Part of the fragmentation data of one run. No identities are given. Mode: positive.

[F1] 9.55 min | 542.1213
167.0553  14
169.0530  15
299.0588  12
300.0634  21
301.0578  34
302.0600  27
346.9806  10
538.6198  45
539.6236  45
542.1198  1000

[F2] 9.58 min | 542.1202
149.0417  42
167.0550  58
256.2568  39
300.3236  68
301.0627  69
301.3275  56
538.6180  301
539.6196  356
540.5351  60
542.1209  1000

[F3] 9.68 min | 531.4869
142.0896  123
156.9501  117
158.9720  121
255.0336  121
282.3120  277
284.3309  172
316.7933  148
427.1136  129
529.3757  110
531.4800  1000

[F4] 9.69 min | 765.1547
223.0628  109
224.0647  76
299.0634  201
300.0616  88
301.0585  100
355.0702  132
356.0704  122
357.0700  123
358.0623  53
765.1549  1000

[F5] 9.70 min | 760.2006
223.0623  771
224.0615  231
225.0442  462
285.0084  388
299.0609  973
300.0617  333
355.0693  1000
356.0699  372
359.0276  449
371.0988  245

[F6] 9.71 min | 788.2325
237.0784  657
239.0906  165
285.0063  206
299.0639  502
355.0691  1000
356.0729  301
359.0284  532
371.0985  472
415.0305  202
429.0959  192

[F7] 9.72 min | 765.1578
223.0607  194
225.0580  123
285.0093  159
299.0600  255
300.0620  138
303.0168  104
356.0757  106
357.0639  123
372.0975  98
765.1571  1000

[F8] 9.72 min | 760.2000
223.0654  843
225.0419  380
285.0096  412
299.0623  819
300.0637  279
355.0706  1000
356.0674  541
359.0288  214
371.0997  230
373.0779  224

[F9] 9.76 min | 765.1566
121.0619  78
299.0604  96
300.0599  100
301.0549  151
355.0685  77
356.0708  77
357.0659  72
371.1046  148
373.0918  91
765.1531  1000

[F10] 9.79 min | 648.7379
295.3043  38
312.3615  90
340.3862  106
352.3938  50
354.3198  38
366.3337  45
592.6775  116
593.6786  42
646.7260  186
648.7341  1000

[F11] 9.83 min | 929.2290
299.0616  128
300.0609  105
355.0695  318
356.0693  215
357.0672  177
359.0254  173
371.1002  140
373.0986  103
429.0855  122
929.2287  1000

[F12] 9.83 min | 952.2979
355.0639  310
372.1021  162
429.0916  152
433.0756  356
434.0760  163
467.1019  316
541.1198  1000
542.1223  511
543.1282  581
615.1323  192

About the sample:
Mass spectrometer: maXis
Sample: run type: blank; method: C18 reverse phase, ESI positive, maXis Q-TOF
Project: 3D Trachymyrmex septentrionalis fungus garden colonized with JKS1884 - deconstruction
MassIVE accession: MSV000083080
